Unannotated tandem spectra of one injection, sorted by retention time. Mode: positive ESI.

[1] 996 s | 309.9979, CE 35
(175.094) 6
(176.080) 2
(177.096) 8
(180.129) 2
(202.067) 13
(202.982) 5
(203.994) 19
(205.106) 2
(208.267) 6
(209.102) 9
(210.127) 6
(211.144) 3
(218.080) 3
(225.067) 4
(239.972) 3
(244.054) 40
(245.225) 22
(246.105) 67
(247.113) 14
(266.041) 6
(267.100) 9
(267.928) 65
(269.022) 8
(279.993) 9
(280.994) 17
(282.004) 100
(283.080) 12

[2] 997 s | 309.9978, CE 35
(146.101) 2
(175.003) 4
(177.201) 7
(180.046) 4
(202.023) 12
(204.111) 17
(205.022) 3
(208.176) 4
(209.139) 8
(210.019) 6
(211.185) 4
(225.099) 2
(240.106) 3
(244.034) 32
(245.048) 21
(246.038) 60
(247.001) 18
(265.949) 4
(267.159) 12
(267.986) 50
(269.065) 5
(280.058) 3
(281.046) 12
(282.041) 100
(283.093) 11

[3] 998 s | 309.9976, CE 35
(175.175) 4
(176.080) 2
(177.095) 5
(202.035) 14
(203.145) 5
(204.036) 26
(208.061) 6
(209.200) 9
(210.095) 4
(211.158) 4
(225.087) 3
(240.150) 4
(244.098) 41
(245.122) 27
(246.067) 72
(247.054) 15
(248.111) 2
(266.127) 2
(267.152) 8
(267.976) 56
(269.077) 6
(279.973) 8
(281.139) 16
(282.033) 100
(283.108) 12

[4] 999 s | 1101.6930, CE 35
(339.240) 7
(391.322) 3
(485.321) 13
(486.261) 9
(504.319) 4
(514.562) 3
(607.302) 9
(608.293) 3
(632.328) 5
(647.300) 20
(648.364) 5
(665.291) 100
(666.350) 29
(745.255) 5
(834.498) 3
(859.385) 2
(891.366) 5
(892.365) 17
(893.271) 2
(971.603) 2
(988.429) 2
(989.530) 2
(1043.363) 26
(1044.586) 9
(1083.629) 20
(1084.548) 10

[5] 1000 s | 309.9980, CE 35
(175.077) 4
(176.131) 2
(177.054) 7
(180.122) 4
(201.945) 13
(203.065) 5
(204.005) 25
(205.047) 2
(208.141) 5
(209.113) 11
(210.077) 5
(211.043) 4
(225.029) 2
(239.954) 4
(244.041) 38
(245.045) 25
(246.058) 76
(247.156) 18
(265.980) 4
(267.092) 12
(267.907) 66
(268.999) 7
(279.875) 5
(280.977) 14
(281.977) 100
(282.981) 13

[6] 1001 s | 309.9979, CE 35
(146.190) 5
(174.975) 6
(177.114) 7
(180.105) 2
(202.048) 14
(203.054) 6
(204.062) 22
(208.057) 5
(209.093) 8
(210.187) 4
(211.132) 4
(225.103) 3
(239.980) 4
(244.059) 35
(245.043) 23
(246.067) 62
(247.156) 16
(266.098) 3
(267.099) 8
(267.945) 61
(268.942) 6
(279.985) 6
(281.175) 19
(281.988) 100
(283.077) 12

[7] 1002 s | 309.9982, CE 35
(175.030) 4
(177.146) 6
(180.172) 4
(202.141) 12
(203.940) 24
(205.020) 2
(208.186) 5
(209.123) 8
(210.048) 6
(211.091) 4
(224.985) 3
(239.911) 4
(244.072) 36
(245.164) 22
(246.116) 60
(247.179) 17
(265.940) 3
(267.106) 9
(267.929) 55
(268.987) 6
(280.067) 9
(280.987) 13
(281.966) 100
(283.032) 9

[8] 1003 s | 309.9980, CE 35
(175.114) 4
(177.079) 7
(202.110) 15
(203.049) 4
(204.009) 20
(208.088) 7
(209.121) 10
(210.236) 5
(211.220) 4
(218.102) 3
(240.057) 4
(241.904) 3
(244.031) 37
(245.037) 19
(246.073) 58
(247.115) 19
(247.987) 2
(265.977) 5
(266.981) 7
(268.037) 58
(268.956) 6
(280.003) 8
(281.183) 19
(282.043) 100
(283.059) 14

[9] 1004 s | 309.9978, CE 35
(147.117) 4
(175.157) 4
(177.120) 7
(202.106) 13
(203.040) 4
(203.968) 24
(208.204) 7
(209.210) 8
(210.211) 5
(211.201) 5
(225.132) 2
(240.127) 6
(243.964) 40
(245.117) 23
(246.045) 69
(247.185) 18
(266.086) 4
(266.988) 5
(267.973) 60
(269.028) 7
(280.052) 8
(281.285) 23
(282.043) 100
(283.124) 13

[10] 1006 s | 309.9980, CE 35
(146.174) 4
(175.064) 6
(176.146) 2
(177.072) 9
(180.084) 2
(202.045) 13
(203.026) 5
(204.097) 20
(208.059) 5
(209.097) 9
(210.164) 5
(211.157) 5
(217.877) 2
(225.045) 3
(239.996) 4
(244.049) 36
(245.054) 22
(246.044) 65
(247.159) 19
(265.957) 4
(267.047) 10
(267.890) 59
(268.988) 6
(280.133) 5
(281.164) 19
(282.032) 100
(283.045) 14

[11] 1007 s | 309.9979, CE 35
(146.105) 2
(174.944) 4
(177.060) 8
(201.984) 13
(202.991) 4
(204.058) 19
(208.082) 5
(209.123) 7
(210.158) 5
(211.190) 4
(240.119) 2
(242.006) 3
(243.994) 33
(245.010) 19
(246.073) 64
(247.158) 14
(265.986) 4
(266.945) 7
(267.946) 56
(269.014) 7
(280.045) 3
(281.187) 20
(281.994) 100
(283.047) 11

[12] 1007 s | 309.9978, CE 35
(174.956) 6
(177.049) 8
(180.143) 4
(201.986) 17
(203.058) 5
(204.024) 22
(208.056) 6
(209.191) 10
(210.116) 7
(211.121) 4
(218.066) 2
(225.014) 2
(240.139) 5
(244.023) 43
(244.970) 23
(246.001) 73
(247.006) 16
(266.222) 3
(267.122) 9
(267.971) 64
(268.917) 7
(280.156) 11
(281.216) 17
(282.026) 100
(283.025) 10

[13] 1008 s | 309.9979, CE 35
(175.013) 5
(176.112) 2
(177.115) 6
(180.163) 2
(201.981) 15
(202.975) 3
(204.026) 22
(205.110) 2
(208.126) 7
(209.182) 8
(210.224) 6
(211.179) 5
(215.956) 2
(239.968) 3
(243.948) 38
(245.054) 22
(246.019) 64
(247.074) 17
(265.905) 5
(266.909) 8
(267.930) 65
(269.022) 4
(280.033) 7
(281.054) 13
(281.966) 100
(283.082) 10

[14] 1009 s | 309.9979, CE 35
(146.054) 3
(175.073) 4
(177.071) 6
(180.225) 3
(202.050) 13
(203.039) 4
(204.015) 23
(205.039) 2
(208.137) 7
(209.097) 9
(210.085) 4
(211.255) 3
(225.110) 4
(240.091) 3
(244.017) 44
(245.066) 21
(246.008) 67
(247.118) 20
(266.069) 5
(267.141) 8
(267.941) 57
(269.030) 8
(279.956) 5
(281.202) 20
(282.016) 100
(283.116) 11

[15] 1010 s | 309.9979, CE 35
(175.144) 6
(177.173) 6
(180.163) 3
(182.157) 2
(202.078) 12
(203.157) 4
(204.117) 20
(208.189) 5
(209.168) 7
(210.166) 5
(211.110) 3
(216.053) 2
(239.992) 3
(244.040) 38
(245.237) 27
(246.083) 60
(247.094) 15
(266.046) 4
(267.067) 7
(267.976) 70
(268.976) 7
(280.012) 6
(281.043) 16
(282.030) 100
(283.141) 12

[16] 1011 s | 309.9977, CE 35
(175.105) 4
(177.050) 6
(202.022) 12
(203.945) 24
(208.153) 6
(209.205) 6
(210.093) 5
(211.205) 4
(218.157) 2
(239.977) 2
(244.060) 31
(245.163) 17
(246.124) 61
(247.221) 18
(265.889) 2
(267.065) 8
(267.940) 60
(269.003) 6
(280.019) 3
(281.136) 13
(282.014) 100
(283.074) 9

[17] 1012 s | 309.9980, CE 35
(175.075) 4
(177.044) 7
(202.059) 12
(203.047) 4
(204.109) 21
(205.062) 2
(208.138) 5
(209.182) 9
(210.201) 7
(211.126) 3
(224.970) 3
(240.098) 4
(244.034) 32
(245.068) 24
(246.068) 67
(247.204) 16
(267.067) 9
(267.907) 61
(269.014) 6
(281.204) 20
(281.961) 100
(283.066) 12

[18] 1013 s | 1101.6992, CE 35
(339.133) 5
(391.284) 2
(485.307) 13
(486.333) 12
(504.284) 3
(514.326) 2
(536.175) 3
(598.358) 3
(607.387) 11
(608.435) 4
(632.312) 4
(647.256) 19
(648.291) 7
(665.276) 100
(666.326) 34
(667.306) 4
(746.258) 2
(834.341) 5
(859.191) 2
(874.571) 2
(875.384) 2
(891.406) 4
(892.400) 14
(893.375) 6
(988.451) 3
(1043.420) 33
(1044.422) 17
(1082.964) 2
(1083.727) 17
(1084.601) 13
(1085.739) 4

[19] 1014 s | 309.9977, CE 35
(175.053) 4
(176.087) 2
(177.094) 5
(180.143) 3
(202.037) 12
(203.097) 4
(203.991) 20
(205.109) 2
(208.077) 7
(209.063) 8
(209.985) 4
(211.193) 4
(225.076) 2
(240.075) 3
(244.038) 31
(245.019) 19
(246.034) 64
(247.133) 14
(266.005) 2
(267.136) 6
(268.014) 59
(269.004) 5
(280.334) 4
(281.042) 10
(282.015) 100
(283.096) 10

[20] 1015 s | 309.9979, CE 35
(175.069) 4
(177.164) 8
(180.080) 3
(182.085) 2
(201.981) 12
(203.211) 6
(204.095) 25
(205.067) 2
(208.080) 6
(209.174) 10
(210.134) 7
(211.144) 4
(224.988) 2
(239.953) 4
(244.035) 39
(245.073) 24
(246.030) 61
(247.101) 19
(266.061) 3
(267.105) 8
(267.931) 59
(268.957) 7
(280.018) 5
(281.031) 14
(281.980) 100
(283.100) 11

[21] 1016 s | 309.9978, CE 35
(175.005) 6
(177.126) 8
(180.123) 2
(201.976) 17
(203.064) 3
(204.003) 19
(205.073) 2
(208.110) 6
(209.134) 10
(210.173) 5
(211.157) 4
(224.971) 3
(240.083) 4
(244.045) 44
(245.076) 20
(246.073) 66
(247.067) 18
(265.894) 4
(267.144) 10
(267.938) 56
(269.047) 7
(280.055) 10
(281.158) 18
(282.038) 100
(283.118) 12

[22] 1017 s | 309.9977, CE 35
(175.136) 3
(177.200) 8
(180.216) 4
(202.052) 15
(203.017) 4
(204.067) 18
(208.068) 6
(209.117) 9
(210.131) 5
(211.219) 6
(225.154) 2
(239.908) 4
(244.084) 42
(245.110) 24
(246.039) 67
(247.158) 18
(265.971) 5
(267.162) 8
(267.923) 58
(269.077) 6
(280.003) 9
(281.169) 21
(282.006) 100
(283.118) 11

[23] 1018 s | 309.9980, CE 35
(175.151) 6
(177.079) 8
(180.115) 3
(202.094) 14
(203.130) 6
(204.032) 22
(205.059) 2
(208.168) 6
(209.160) 8
(210.098) 5
(211.123) 5
(224.974) 2
(240.073) 3
(244.050) 36
(245.061) 22
(246.063) 62
(247.177) 14
(265.904) 4
(266.997) 9
(267.898) 65
(269.028) 5
(279.957) 3
(281.045) 17
(282.049) 100
(283.037) 13

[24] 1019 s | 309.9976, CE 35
(175.035) 6
(177.180) 9
(180.135) 2
(182.023) 2
(202.032) 17
(203.065) 7
(204.036) 22
(208.150) 7
(209.103) 8
(210.144) 6
(211.188) 4
(218.092) 3
(224.943) 4
(240.073) 3
(244.049) 41
(245.063) 25
(246.065) 70
(247.180) 19
(266.078) 4
(267.097) 10
(268.024) 66
(268.938) 7
(280.060) 10
(281.228) 28
(281.951) 100
(282.990) 15

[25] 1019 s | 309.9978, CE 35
(175.047) 4
(177.089) 7
(180.159) 2
(202.021) 15
(203.013) 4
(204.097) 22
(205.102) 3
(208.090) 6
(209.151) 8
(210.053) 4
(211.083) 4
(218.073) 2
(224.962) 2
(240.010) 4
(244.045) 29
(245.101) 20
(246.078) 69
(247.110) 18
(266.038) 2
(267.005) 9
(267.912) 62
(269.002) 9
(279.995) 2
(281.035) 19
(281.979) 100
(283.075) 12

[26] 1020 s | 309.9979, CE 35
(174.992) 4
(177.125) 5
(180.144) 3
(202.100) 15
(203.164) 5
(204.082) 16
(204.957) 3
(208.181) 5
(209.122) 9
(210.069) 4
(211.143) 4
(225.007) 2
(240.066) 3
(244.033) 37
(245.070) 19
(246.063) 59
(247.062) 18
(266.019) 5
(266.963) 6
(267.937) 60
(268.992) 4
(279.982) 9
(281.034) 12
(281.993) 100
(282.978) 9

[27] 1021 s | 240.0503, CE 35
(124.106) 100
(125.103) 7

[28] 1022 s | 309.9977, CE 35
(175.083) 5
(176.163) 2
(177.161) 7
(180.197) 3
(202.024) 14
(203.159) 4
(204.088) 22
(208.067) 7
(209.068) 9
(210.073) 5
(211.041) 5
(224.988) 2
(239.954) 2
(244.041) 38
(245.153) 24
(246.075) 61
(247.111) 17
(265.845) 3
(266.899) 7
(267.921) 63
(268.907) 7
(279.936) 7
(281.213) 16
(282.015) 100
(283.060) 12

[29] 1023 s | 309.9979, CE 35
(174.954) 5
(175.984) 2
(176.966) 8
(180.122) 3
(202.006) 15
(204.000) 20
(208.066) 5
(209.160) 9
(210.101) 5
(211.167) 4
(239.984) 4
(244.026) 40
(245.041) 21
(246.029) 64
(247.117) 16
(265.913) 4
(266.978) 9
(267.957) 63
(269.022) 6
(280.039) 8
(281.186) 15
(282.027) 100
(283.044) 11

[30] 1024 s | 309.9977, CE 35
(175.031) 5
(177.170) 5
(180.176) 2
(202.117) 12
(204.005) 16
(208.101) 4
(209.199) 9
(210.098) 5
(211.226) 4
(218.021) 3
(224.998) 2
(239.831) 5
(244.038) 37
(245.114) 22
(246.046) 59
(247.099) 17
(248.133) 2
(265.928) 3
(266.981) 7
(267.913) 68
(268.996) 9
(280.059) 3
(281.194) 22
(281.976) 100
(283.013) 12

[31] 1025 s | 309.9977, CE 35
(174.909) 5
(177.032) 5
(180.193) 3
(201.981) 15
(203.015) 6
(204.061) 23
(205.050) 2
(208.090) 8
(209.159) 9
(210.164) 6
(211.199) 3
(225.003) 3
(240.111) 5
(244.020) 41
(245.025) 22
(246.036) 70
(247.089) 18
(265.981) 4
(267.094) 10
(267.952) 65
(269.050) 8
(279.959) 7
(281.014) 16
(282.012) 100
(283.134) 14

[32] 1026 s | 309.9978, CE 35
(174.992) 4
(176.989) 6
(180.130) 3
(202.099) 13
(203.112) 3
(204.091) 21
(208.079) 7
(209.134) 10
(210.107) 5
(211.091) 4
(240.071) 2
(244.013) 42
(245.076) 24
(246.018) 61
(247.016) 19
(265.915) 4
(267.221) 12
(267.981) 55
(269.098) 7
(280.019) 10
(280.984) 12
(281.981) 100
(283.007) 10

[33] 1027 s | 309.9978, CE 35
(174.997) 4
(177.113) 7
(180.154) 2
(202.042) 16
(204.060) 21
(205.063) 3
(208.053) 5
(209.117) 10
(210.103) 4
(211.151) 4
(216.068) 2
(218.119) 3
(224.923) 3
(240.105) 3
(242.064) 2
(244.035) 36
(245.169) 23
(246.094) 61
(247.098) 18
(265.928) 3
(266.912) 7
(267.882) 58
(268.936) 7
(279.985) 7
(280.975) 12
(281.938) 100
(282.940) 12

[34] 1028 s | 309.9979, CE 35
(175.118) 6
(177.104) 7
(180.091) 4
(202.042) 16
(202.992) 4
(204.050) 22
(205.058) 4
(208.041) 7
(209.215) 9
(210.071) 4
(211.176) 7
(218.104) 3
(225.059) 3
(240.085) 5
(244.051) 37
(245.079) 26
(246.069) 68
(247.140) 15
(266.052) 3
(267.791) 73
(269.000) 5
(279.992) 9
(281.195) 22
(281.982) 100
(283.085) 14

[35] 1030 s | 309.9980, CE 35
(175.149) 3
(177.152) 7
(180.192) 3
(202.026) 10
(203.148) 6
(204.075) 22
(205.222) 3
(208.026) 5
(209.118) 10
(210.065) 4
(211.196) 5
(240.076) 4
(244.003) 34
(245.068) 22
(246.058) 61
(247.187) 16
(265.973) 4
(266.973) 8
(267.926) 63
(268.956) 6
(280.110) 3
(281.163) 21
(282.004) 100
(283.003) 11

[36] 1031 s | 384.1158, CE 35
(252.045) 100
(253.085) 10

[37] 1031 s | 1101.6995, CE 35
(339.155) 5
(357.138) 2
(485.265) 12
(486.278) 10
(504.335) 5
(514.405) 3
(598.383) 2
(607.246) 7
(608.240) 4
(632.268) 4
(637.480) 3
(647.204) 18
(648.250) 9
(665.183) 100
(666.315) 32
(745.509) 5
(834.353) 2
(874.345) 2
(891.701) 6
(892.421) 9
(893.382) 5
(971.706) 3
(972.462) 2
(1043.419) 32
(1044.482) 10
(1073.373) 2
(1081.331) 2
(1083.628) 23
(1084.719) 9

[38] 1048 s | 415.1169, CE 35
(207.103) 7
(235.006) 3
(253.068) 100
(254.080) 2

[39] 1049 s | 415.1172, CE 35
(207.103) 7
(235.158) 3
(253.038) 100
(254.072) 2

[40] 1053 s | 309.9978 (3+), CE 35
(175.137) 4
(176.145) 3
(177.099) 6
(180.175) 4
(202.014) 15
(203.025) 3
(204.092) 21
(208.117) 7
(209.191) 9
(210.081) 6
(211.209) 2
(218.210) 3
(224.931) 4
(240.008) 5
(244.061) 36
(245.098) 22
(246.034) 64
(247.094) 17
(266.061) 5
(267.232) 11
(267.996) 61
(269.089) 4
(280.024) 8
(281.051) 13
(282.014) 100
(283.088) 12

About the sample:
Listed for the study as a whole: Arabidopsis thaliana, blank sample
MS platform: LTQ-FT (Thermo Fisher Scientific)
This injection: tissue: leaf; ecotype: Col-0; genotype: wild-type
Dataset: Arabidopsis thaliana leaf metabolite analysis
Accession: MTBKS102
